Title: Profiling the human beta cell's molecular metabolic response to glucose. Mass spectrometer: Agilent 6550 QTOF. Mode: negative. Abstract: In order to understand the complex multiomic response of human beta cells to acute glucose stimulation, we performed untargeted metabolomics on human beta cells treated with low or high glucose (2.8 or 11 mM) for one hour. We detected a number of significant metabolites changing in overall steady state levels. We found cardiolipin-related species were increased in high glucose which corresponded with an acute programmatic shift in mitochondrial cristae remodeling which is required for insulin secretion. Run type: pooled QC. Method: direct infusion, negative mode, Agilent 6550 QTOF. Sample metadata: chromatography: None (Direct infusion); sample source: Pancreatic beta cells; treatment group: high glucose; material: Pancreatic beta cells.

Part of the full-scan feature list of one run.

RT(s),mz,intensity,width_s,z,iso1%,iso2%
8,798.581,1.6e5,4,1,41,-
8,475.189,1.5e5,3,-,-,-
8,796.564,1.5e5,4,1,44,-
8,417.154,1.4e5,3,-,-,-
8,824.596,1.3e5,4,1,48,-
8,539.159,9.4e4,3,-,-,-
8,804.590,6.8e4,10,1,46,-
8,741.570,6.5e4,3,-,-,-
8,848.595,6.3e4,3,-,-,-
8,772.567,6.1e4,3,-,-,-
8,398.103,5.6e4,3,-,-,-
8,80.981,5.5e4,4,-,-,-
8,180.934,5.0e4,2,-,-,-
9,375.249,1.2e6,13,1,20,2
9,612.344,1.1e6,12,1,44,13
9,259.073,7.6e5,12,1,11,5
9,497.172,7.3e5,4,1,21,11
9,279.079,6.6e5,12,1,11,5
9,283.264,6.0e5,13,1,21,3
9,237.183,6.0e5,11,-,-,-
9,174.041,4.5e5,9,1,8,-
9,374.342,3.4e5,12,-,-,-
9,321.067,2.6e5,12,1,31,-
9,237.247,2.6e5,9,-,-,-
9,237.071,2.3e5,9,-,-,-
9,363.055,2.2e5,12,-,-,-
9,885.548,2.0e5,7,1,53,28
9,374.318,2.0e5,12,-,-,-
9,405.043,1.9e5,11,-,-,-
9,722.512,1.8e5,7,1,46,19
9,270.928,1.8e5,10,-,-,-
9,240.091,1.7e5,10,-,-,-
9,257.057,1.6e5,11,-,-,-
9,301.061,1.6e5,12,-,-,-
9,750.542,1.5e5,7,1,43,-
9,447.031,1.4e5,10,-,-,-
9,766.537,1.3e5,8,1,46,46
9,820.562,1.2e5,8,1,47,-
9,242.080,1.2e5,12,-,-,-
9,188.056,1.2e5,8,-,-,-
9,191.020,1.2e5,4,-,-,-
9,421.014,1.1e5,10,-,-,-
9,379.026,1.1e5,10,-,-,-
9,748.527,1.1e5,8,1,51,-
9,742.538,1.1e5,8,1,43,-
9,572.480,1.0e5,7,1,36,32
9,396.892,9.7e4,9,3,51,-
9,128.035,9.6e4,11,-,-,-
9,822.576,9.5e4,8,1,44,-
9,489.019,8.9e4,10,-,-,-
9,778.574,8.8e4,4,1,44,-
9,463.003,8.8e4,10,-,-,-
9,776.559,8.4e4,9,1,46,-
9,385.037,8.4e4,10,-,-,-
9,504.990,8.2e4,9,-,-,-
9,744.552,8.2e4,8,1,42,-
9,531.007,7.7e4,9,-,-,-
9,146.046,7.5e4,10,-,-,-
9,564.343,7.4e4,11,2,54,-
9,179.056,7.2e4,9,-,-,-
9,306.076,7.1e4,11,-,-,-
9,861.547,6.6e4,7,-,-,-
9,901.362,6.5e4,11,1,59,-
9,546.979,6.4e4,9,-,-,-
9,168.028,6.4e4,11,-,-,-
9,555.130,6.4e4,9,-,-,-
9,862.552,6.0e4,9,1,63,-
9,427.025,5.8e4,10,-,-,-
9,343.049,5.6e4,11,-,-,-
9,513.145,5.2e4,8,-,-,-
9,623.135,5.1e4,3,-,-,-
9,235.075,5.0e4,12,-,-,-
9,232.082,4.9e4,7,-,-,-
9,846.577,4.8e4,9,1,43,-
9,130.051,4.5e4,9,-,-,-
9,536.503,4.4e4,4,-,-,-
9,682.589,4.3e4,7,1,43,-
9,588.967,4.1e4,9,-,-,-
9,770.557,4.0e4,4,-,-,-
9,630.956,3.9e4,10,-,-,-
9,800.563,3.9e4,9,-,-,-
9,883.534,3.9e4,8,1,69,-
9,665.124,3.8e4,3,-,-,-
9,802.573,3.8e4,10,-,-,-
9,328.058,3.8e4,11,-,-,-
9,597.118,3.7e4,10,-,-,-
9,700.527,3.5e4,9,-,-,-
9,838.552,3.5e4,4,-,-,-
9,740.524,3.4e4,8,-,-,-
9,423.011,3.4e4,9,-,-,-
9,764.518,3.3e4,9,-,-,-
9,716.522,3.2e4,8,-,-,-
9,614.984,3.2e4,9,-,-,-
9,746.512,3.1e4,8,-,-,-
9,788.541,3.1e4,6,-,-,-
9,828.588,3.0e4,11,-,-,-
9,147.030,3.0e4,10,-,-,-
9,153.868,3.0e4,3,-,-,-
9,721.564,3.0e4,3,-,-,-
9,771.519,2.9e4,7,-,-,-
9,102.056,2.9e4,12,-,-,-
9,786.525,2.9e4,7,-,-,-
9,857.518,2.9e4,8,1,72,-
9,275.047,2.8e4,10,-,-,-
9,88.040,2.8e4,9,-,-,-
9,442.996,2.8e4,9,-,-,-
9,860.536,2.6e4,9,-,-,-
9,672.944,2.6e4,8,-,-,-
9,806.598,2.6e4,9,-,-,-
9,859.531,2.6e4,9,-,-,-
9,506.987,2.6e4,9,-,-,-
9,836.536,2.5e4,9,-,-,-
9,207.081,2.5e4,11,-,-,-
9,464.999,2.5e4,9,-,-,-
9,133.014,2.5e4,9,-,-,-
9,241.091,2.5e4,11,-,-,-
9,798.907,2.4e4,7,-,-,-
9,747.516,2.4e4,8,-,-,-
9,834.521,2.4e4,9,-,-,-
9,484.984,2.3e4,9,-,-,-
9,214.048,2.2e4,12,-,-,-
9,193.065,2.2e4,11,-,-,-
9,346.055,2.2e4,3,-,-,-
9,59.014,2.2e4,11,-,-,-
9,835.530,2.2e4,8,-,-,-
9,113.024,2.2e4,12,-,-,-
9,726.544,2.0e4,7,-,-,-
9,810.525,2.0e4,3,-,-,-
9,526.973,1.9e4,9,-,-,-
9,680.574,1.7e4,4,-,-,-
9,548.976,1.7e4,9,-,-,-
9,145.062,1.6e4,12,-,-,-
9,161.045,1.5e4,2,-,-,-
9,85.029,1.5e4,2,-,-,-
9,237.168,1.3e6,12,1,16,-
9,785.473,2.2e5,8,1,46,40
9,396.226,2.0e5,11,1,24,-
9,328.887,1.8e5,9,-,-,-
9,337.038,1.7e5,9,1,11,38
9,354.904,1.3e5,9,-,-,-
9,794.546,1.1e5,7,1,45,-
9,370.876,1.1e5,9,-,-,-
9,438.880,8.8e4,9,-,-,-
9,249.080,7.9e4,9,-,-,-
9,580.816,6.0e4,8,3,113,-
9,438.214,5.9e4,11,1,25,-
9,818.544,5.8e4,8,1,48,-
9,401.008,4.3e4,9,-,-,-
9,844.561,4.2e4,8,1,49,-
9,816.531,3.6e4,7,1,53,-
9,496.840,3.6e4,9,-,-,-
9,381.023,3.6e4,9,-,-,-
9,480.867,3.5e4,8,-,-,-
9,204.920,3.5e4,9,-,-,-
9,359.020,2.8e4,9,-,-,-
9,218.103,2.8e4,8,-,-,-
9,646.927,2.6e4,8,-,-,-
9,604.938,2.5e4,8,-,-,-
9,814.879,2.5e4,8,-,-,-
9,557.127,2.5e4,9,-,-,-
9,688.914,2.1e4,9,-,-,-
9,418.208,2.0e4,10,-,-,-
9,522.856,1.9e4,8,-,-,-
9,464.275,1.9e4,9,-,-,-
9,704.885,1.7e4,6,-,-,-
9,878.522,1.6e4,6,-,-,-
9,847.644,1.5e4,4,-,-,-
9,606.934,1.4e4,6,-,-,-
10,237.148,9.6e5,12,-,-,-
10,390.239,1.3e5,8,1,25,-
10,435.957,1.2e5,8,-,-,-
10,344.859,8.8e4,8,-,-,-
10,792.532,8.0e4,6,1,50,-
10,436.984,7.5e4,8,-,-,-
10,520.961,5.6e4,8,-,-,-
10,396.993,5.3e4,8,-,-,-
10,478.973,5.2e4,8,-,-,-
10,76.957,5.1e4,9,-,-,-
10,480.970,4.9e4,10,-,-,-
10,737.535,4.6e4,6,1,46,41
10,613.088,4.5e4,7,-,-,-
10,330.884,4.5e4,9,-,-,-
10,313.020,4.2e4,7,-,-,-
10,562.950,3.7e4,9,-,-,-
10,598.783,3.4e4,8,-,-,-
10,124.007,3.3e4,10,-,-,-
10,564.947,2.4e4,8,-,-,-
10,580.917,2.3e4,6,-,-,-
10,830.850,2.3e4,6,-,-,-
10,832.846,2.1e4,7,-,-,-
10,842.547,2.1e4,7,-,-,-
10,325.252,2.0e4,9,-,-,-
10,846.820,2.0e4,6,-,-,-
10,317.032,1.9e4,9,-,-,-
10,648.923,1.5e4,6,-,-,-
10,95.952,1.5e4,10,-,-,-
11,410.224,1.5e6,12,-,-,-
11,295.051,1.2e6,8,1,14,50
11,412.220,1.1e6,8,1,29,4
11,411.225,9.1e5,8,-,-,-
